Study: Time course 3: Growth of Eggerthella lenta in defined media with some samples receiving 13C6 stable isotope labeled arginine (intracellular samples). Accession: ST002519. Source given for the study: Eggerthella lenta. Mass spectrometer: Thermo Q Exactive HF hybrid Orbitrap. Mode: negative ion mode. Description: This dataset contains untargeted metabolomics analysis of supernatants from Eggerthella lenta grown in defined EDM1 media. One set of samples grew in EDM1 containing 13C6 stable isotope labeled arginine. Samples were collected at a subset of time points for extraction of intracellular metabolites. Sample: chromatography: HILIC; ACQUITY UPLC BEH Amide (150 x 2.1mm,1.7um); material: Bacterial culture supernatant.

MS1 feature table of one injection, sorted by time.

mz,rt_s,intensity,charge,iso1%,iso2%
130.958,74,2.5e4,-,-,-
94.981,74,2.4e4,-,-,-
262.002,74,2.4e4,-,-,-
125.899,74,2.4e4,-,-,-
190.051,74,2.3e4,-,-,-
146.946,74,2.3e4,-,-,-
216.818,74,2.2e4,-,-,-
223.900,74,2.2e4,-,-,-
146.932,74,2.1e4,-,-,-
291.880,74,2.0e4,-,-,-
274.890,74,1.8e4,-,-,-
291.161,74,1.6e4,-,-,-
332.884,74,1.6e4,-,-,-
187.947,74,1.6e4,-,-,-
141.986,74,1.5e4,-,-,-
194.082,74,1.5e4,-,-,-
124.984,74,1.4e4,-,-,-
178.051,74,1.4e4,-,-,-
195.895,74,1.3e4,-,-,-
116.072,75,2.2e5,-,-,-
174.088,75,1.7e5,-,-,-
162.940,75,8.2e4,-,-,-
156.067,75,6.7e4,-,-,-
212.130,75,4.8e4,-,-,-
231.865,75,3.3e4,-,-,-
187.908,75,2.7e4,-,-,-
194.906,75,1.6e4,-,-,-
101.941,75,1.4e4,-,-,-
189.809,75,1.4e4,-,-,-
120.021,76,4.6e4,-,-,-
214.082,76,2.3e4,-,-,-
354.032,76,2.3e4,-,-,-
247.946,76,2.3e4,-,-,-
200.129,76,2.1e4,-,-,-
249.942,76,1.8e4,-,-,-
143.952,76,1.5e4,-,-,-
130.066,77,1.9e5,-,-,-
334.898,77,1.3e5,-,-,-
360.990,77,1.1e5,-,-,-
336.895,77,1.1e5,-,-,-
319.986,77,1.0e5,-,-,-
173.118,77,5.3e4,-,-,-
126.881,77,5.0e4,-,-,-
158.847,77,2.9e4,-,-,-
356.172,77,2.5e4,-,-,-
213.964,77,1.4e5,-,-,-
230.967,77,7.3e4,-,-,-
270.208,77,5.3e4,-,-,-
326.037,77,3.1e4,-,-,-
231.918,77,2.1e4,-,-,-
245.140,78,1.2e5,-,-,-
159.103,78,4.8e4,-,-,-
190.979,78,3.6e4,-,-,-
212.021,78,3.0e4,-,-,-
212.066,78,2.3e4,-,-,-
258.819,78,1.7e4,-,-,-
165.075,78,1.6e4,-,-,-
229.145,79,6.5e4,-,-,-
145.924,79,3.3e4,-,-,-
365.849,79,1.4e4,-,-,-
143.071,79,4.5e4,-,-,-
146.941,79,3.2e4,-,-,-
113.926,79,2.3e4,-,-,-
253.827,79,1.8e4,-,-,-
98.939,79,1.5e4,-,-,-
311.169,80,2.3e4,-,-,-
305.172,81,1.4e5,-,-,-
215.129,81,7.2e4,-,-,-
190.859,81,3.8e4,-,-,-
297.869,81,2.0e4,-,-,-
164.035,81,1.3e4,-,-,-
173.926,82,1.1e5,-,-,-
163.897,82,2.3e4,-,-,-
256.822,82,1.8e4,-,-,-
315.893,82,1.7e4,-,-,-
142.944,82,1.6e4,-,-,-
174.926,82,1.4e4,-,-,-
265.851,82,8.4e4,-,-,-
227.071,82,6.2e4,-,-,-
225.897,82,6.1e4,-,-,-
267.848,82,6.0e4,-,-,-
205.840,82,5.4e4,-,-,-
221.843,82,4.8e4,-,-,-
232.859,82,2.3e4,-,-,-
102.934,82,2.2e4,-,-,-
309.859,82,1.6e4,-,-,-
185.093,82,1.4e4,-,-,-
165.001,82,1.3e4,-,-,-
219.845,83,7.1e4,-,-,-
201.113,83,6.2e4,-,-,-
221.903,83,4.4e4,-,-,-
134.895,83,2.5e4,-,-,-
227.895,83,2.2e4,-,-,-
246.864,83,1.7e4,-,-,-
220.873,83,1.3e4,-,-,-
181.051,84,4.0e4,-,-,-
242.888,84,1.8e4,-,-,-
277.877,84,1.3e4,-,-,-
245.895,84,1.5e5,-,-,-
215.869,84,9.0e4,-,-,-
217.866,84,6.4e4,-,-,-
207.837,84,5.4e4,-,-,-
275.880,84,4.1e4,-,-,-
214.939,84,3.1e4,-,-,-
125.873,84,2.8e4,-,-,-
209.834,84,1.8e4,-,-,-
78.986,84,1.6e4,-,-,-
297.827,84,1.5e4,-,-,-
241.832,84,1.4e4,-,-,-
142.929,84,1.4e4,-,-,-
307.856,85,4.8e4,-,-,-
236.930,85,3.2e4,-,-,-
229.874,85,3.0e4,-,-,-
248.129,85,2.2e4,-,-,-
146.945,85,1.9e4,-,-,-
146.946,85,1.6e4,-,-,-
155.897,85,1.6e4,-,-,-
320.019,85,1.6e4,-,-,-
376.813,85,1.5e4,-,-,-
131.071,86,8.4e4,-,-,-
154.993,86,1.9e4,-,-,-
118.927,86,1.5e4,-,-,-
311.169,86,1.3e4,-,-,-
115.015,86,1.3e4,-,-,-
100.934,87,2.3e5,-,-,-
231.996,87,3.0e4,-,-,-
341.836,87,2.8e4,-,-,-
125.097,87,2.6e4,-,-,-
231.012,87,2.4e4,-,-,-
299.866,87,2.0e4,-,-,-
190.921,87,2.0e4,-,-,-
235.002,87,8.1e4,-,-,-
311.882,87,7.0e4,-,-,-
313.879,87,6.3e4,-,-,-
151.040,87,6.0e4,-,-,-
254.140,87,1.4e4,-,-,-
168.989,87,1.3e4,-,-,-
137.024,88,2.0e5,-,-,-
152.996,88,5.1e4,-,-,-
268.051,88,2.3e4,-,-,-
93.035,88,1.8e4,-,-,-
193.932,88,1.4e4,-,-,-
200.003,88,1.4e4,-,-,-
241.829,89,1.4e4,-,-,-
101.941,89,1.4e4,-,-,-
157.051,89,1.6e5,-,-,-
200.129,90,1.4e5,-,-,-
130.051,90,1.2e5,-,-,-
292.870,90,1.9e4,-,-,-
172.025,91,2.2e5,-,-,-
240.028,91,1.2e5,-,-,-
250.057,91,1.0e5,-,-,-
318.044,91,9.2e4,-,-,-
215.869,91,6.4e4,1,13,-
112.004,91,5.2e4,-,-,-
242.025,91,3.8e4,-,-,-
142.015,91,2.8e4,-,-,-
107.050,91,1.9e4,-,-,-
370.840,91,1.5e4,-,-,-
153.067,91,1.3e4,-,-,-
111.009,91,1.3e4,-,-,-
138.056,92,1.8e5,-,-,-
205.035,92,1.5e5,-,-,-
154.015,92,1.3e5,-,-,-
204.051,92,1.2e5,-,-,-
268.031,92,8.0e4,-,-,-
182.046,92,7.2e4,-,-,-
144.030,92,6.7e4,-,-,-
218.031,92,4.8e4,-,-,-
61.998,92,4.6e4,-,-,-
124.004,92,4.3e4,-,-,-
156.030,92,3.4e4,-,-,-
241.012,92,3.1e4,-,-,-
146.972,92,3.0e4,-,-,-
319.029,92,3.0e4,-,-,-
111.082,92,2.9e4,-,-,-
267.875,92,1.9e4,-,-,-
367.858,92,1.7e4,-,-,-
241.969,92,1.6e4,-,-,-
343.820,92,1.4e4,-,-,-
303.976,92,1.4e4,-,-,-
117.056,92,6.1e4,-,-,-
145.087,92,2.3e4,-,-,-
173.082,94,1.9e5,-,-,-
297.827,94,1.7e4,-,-,-
206.922,94,1.5e4,-,-,-
185.082,94,1.5e4,-,-,-
187.025,94,1.6e5,-,-,-
292.896,94,6.3e4,-,-,-
87.020,94,6.2e4,-,-,-
212.130,94,2.8e4,-,-,-
214.936,94,2.7e4,-,-,-
231.864,94,2.0e4,-,-,-
242.888,94,1.9e4,-,-,-
270.943,94,1.5e4,-,-,-
498.785,94,1.5e4,-,-,-
103.949,94,1.4e4,-,-,-
482.790,94,1.3e4,-,-,-
145.051,97,2.4e4,-,-,-
71.014,97,2.3e4,-,-,-
190.918,97,2.2e4,-,-,-
127.040,97,2.2e4,-,-,-
235.021,97,1.5e4,-,-,-
167.932,98,7.3e4,-,-,-
202.929,98,4.5e4,-,-,-
169.929,98,2.6e4,-,-,-
115.076,99,3.2e4,-,-,-
237.930,99,1.5e4,-,-,-
129.019,99,8.0e4,-,-,-
131.065,99,5.5e4,-,-,-
257.934,99,4.5e4,-,-,-
215.033,99,4.3e4,-,-,-
131.079,99,3.3e4,-,-,-
275.994,99,3.0e4,-,-,-
376.927,99,2.5e4,-,-,-
282.955,99,2.3e4,-,-,-
187.006,99,1.9e4,-,-,-
393.917,99,1.9e4,-,-,-
157.863,99,1.4e4,-,-,-
310.982,100,1.0e5,-,-,-
272.000,100,1.0e5,-,-,-
199.059,100,7.5e4,-,-,-
255.936,100,7.3e4,-,-,-
220.967,100,6.7e4,-,-,-
247.986,100,5.5e4,-,-,-
216.049,100,5.4e4,-,-,-
293.992,100,4.1e4,-,-,-
285.960,100,3.3e4,-,-,-
256.944,100,3.1e4,-,-,-
356.829,100,2.5e4,-,-,-
312.983,100,2.4e4,-,-,-
113.061,100,2.3e4,-,-,-
229.001,100,2.3e4,-,-,-
234.992,100,1.9e4,-,-,-
232.023,100,1.9e4,-,-,-
265.965,100,1.9e4,-,-,-
222.964,100,1.6e4,-,-,-
315.948,100,1.4e4,-,-,-
283.963,101,1.1e5,-,-,-
213.994,101,9.1e4,-,-,-
85.066,101,7.9e4,-,-,-
277.002,101,6.0e4,-,-,-
363.075,101,2.7e4,-,-,-
127.870,101,2.1e4,-,-,-
378.927,101,1.9e4,-,-,-
380.065,101,1.8e4,-,-,-
316.062,101,1.7e4,-,-,-
126.056,101,1.4e4,-,-,-
472.915,101,1.3e4,-,-,-
157.068,102,4.4e4,-,-,-
159.066,103,6.3e4,-,-,-
232.997,103,4.5e4,-,-,-
146.972,103,2.6e4,-,-,-
258.941,103,1.6e4,-,-,-
131.097,104,7.2e4,-,-,-
203.073,105,3.5e4,-,-,-
146.907,105,3.0e4,-,-,-
231.869,105,2.8e4,-,-,-
315.893,105,1.7e4,-,-,-
231.945,105,1.6e4,-,-,-
189.811,105,1.6e4,-,-,-
235.933,105,1.4e4,-,-,-
130.087,105,2.2e5,-,-,-
129.056,105,1.3e5,-,-,-
130.051,105,1.3e5,-,-,-
190.881,105,4.2e4,-,-,-
214.824,105,3.3e4,-,-,-
231.998,105,3.1e4,-,-,-
192.933,105,2.8e4,-,-,-
146.941,105,2.7e4,-,-,-
241.831,105,1.7e4,-,-,-
145.070,105,1.5e4,-,-,-
137.036,106,2.0e5,1,7,-
93.046,106,2.7e4,-,-,-
146.907,106,2.5e4,-,-,-
187.815,107,2.2e4,-,-,-
173.082,107,4.1e4,-,-,-
146.971,107,2.8e4,-,-,-
190.939,107,2.5e4,-,-,-
103.040,108,4.1e4,-,-,-
91.020,110,5.4e4,-,-,-
190.977,110,3.7e4,-,-,-
187.908,110,2.3e4,-,-,-
61.997,110,5.1e4,-,-,-
231.918,110,1.7e4,-,-,-
118.051,111,1.6e5,-,-,-
61.987,111,4.1e4,-,-,-
102.934,111,2.2e4,-,-,-
236.075,111,2.1e4,-,-,-
164.035,111,1.6e4,-,-,-
212.063,111,1.4e4,-,-,-
129.056,112,1.1e5,1,12,-
247.978,112,3.9e4,-,-,-
139.873,112,2.0e4,-,-,-
290.929,112,1.8e4,-,-,-
206.952,112,1.7e4,-,-,-
289.921,112,5.4e4,-,-,-
233.043,112,3.9e4,-,-,-
216.981,112,3.9e4,-,-,-
327.976,112,2.3e4,-,-,-
266.981,112,2.2e4,-,-,-
173.020,112,2.2e4,-,-,-
364.862,112,1.3e4,-,-,-
276.018,112,1.3e4,-,-,-
61.980,113,4.4e4,-,-,-
112.965,113,2.6e4,-,-,-
249.017,113,2.3e4,-,-,-
296.966,113,2.0e4,-,-,-
383.848,113,1.6e4,-,-,-
316.940,113,1.5e4,-,-,-
111.009,113,1.4e4,-,-,-
113.024,114,6.4e4,-,-,-
172.025,114,3.4e4,-,-,-
319.945,114,2.2e4,-,-,-
72.993,114,1.7e4,-,-,-
199.978,114,1.5e4,-,-,-
257.984,114,1.3e4,-,-,-
147.045,114,1.4e5,1,10,-
264.981,114,1.3e5,1,12,-
344.967,114,6.5e4,1,20,18
317.948,114,5.9e4,-,-,-
305.984,114,5.1e4,-,-,-
254.952,114,3.8e4,-,-,-
291.918,114,3.3e4,-,-,-
188.986,114,2.7e4,-,-,-
281.971,114,2.7e4,-,-,-
266.007,114,2.1e4,-,-,-
269.947,114,1.6e4,-,-,-
237.058,114,1.5e4,-,-,-
165.095,115,6.2e4,-,-,-
250.033,115,3.4e4,-,-,-
262.986,115,1.6e4,-,-,-
309.978,115,1.4e4,-,-,-
142.015,116,2.9e4,-,-,-
117.079,116,1.9e4,-,-,-
253.083,116,1.6e4,-,-,-
245.141,116,1.3e4,-,-,-
115.004,117,5.6e4,-,-,-
165.048,117,2.6e4,-,-,-
207.051,117,1.5e4,-,-,-
253.032,117,3.8e4,-,-,-
161.046,117,2.3e4,-,-,-
142.033,117,1.7e4,-,-,-
126.056,117,1.4e4,-,-,-
110.958,117,1.3e4,-,-,-
244.138,118,7.5e4,-,-,-
166.051,118,4.6e4,-,-,-
117.033,118,1.8e4,-,-,-
165.096,119,2.6e4,-,-,-
190.918,119,1.9e4,-,-,-
161.843,119,1.4e4,-,-,-
214.822,119,3.2e4,-,-,-
91.007,119,2.0e4,-,-,-
165.064,119,1.8e4,-,-,-
187.815,120,1.9e4,-,-,-
110.976,121,1.1e5,-,-,-
145.051,122,1.1e5,-,-,-
91.020,122,4.8e4,-,-,-
190.979,122,3.0e4,-,-,-
165.019,122,2.6e4,-,-,-
113.009,122,2.6e4,-,-,-
215.074,122,1.5e4,-,-,-
131.100,122,1.3e4,-,-,-
172.098,124,1.5e5,-,-,-
103.920,124,4.4e4,-,-,-
146.971,124,2.5e4,-,-,-
102.933,124,1.8e4,-,-,-
244.897,124,1.8e4,-,-,-
241.966,124,1.6e4,-,-,-
403.832,125,2.0e4,-,-,-
241.828,125,1.8e4,-,-,-
207.923,125,1.5e4,-,-,-
119.035,125,1.3e5,-,-,-
155.012,125,1.1e5,-,-,-
247.063,125,6.5e4,-,-,-
157.009,125,3.6e4,-,-,-
217.952,125,2.4e4,-,-,-
145.031,125,1.9e4,-,-,-
193.035,125,1.4e4,-,-,-
246.067,125,1.4e4,-,-,-
182.031,125,1.4e4,-,-,-
140.986,126,5.9e4,-,-,-
61.980,126,5.7e4,-,-,-
61.998,126,5.4e4,-,-,-
209.919,126,4.3e4,-,-,-
71.014,126,4.0e4,-,-,-
214.825,126,2.6e4,-,-,-
147.027,126,2.3e4,-,-,-
247.892,126,2.2e4,-,-,-
146.908,126,1.9e4,-,-,-
212.021,126,1.9e4,-,-,-
230.122,126,1.6e4,-,-,-
201.958,126,1.4e4,-,-,-
204.067,127,2.3e5,1,12,-
324.846,127,1.3e4,-,-,-
241.969,127,1.8e4,-,-,-
212.133,128,2.6e4,-,-,-
388.842,130,2.1e4,-,-,-
91.000,130,2.1e4,-,-,-
212.063,130,1.5e4,-,-,-
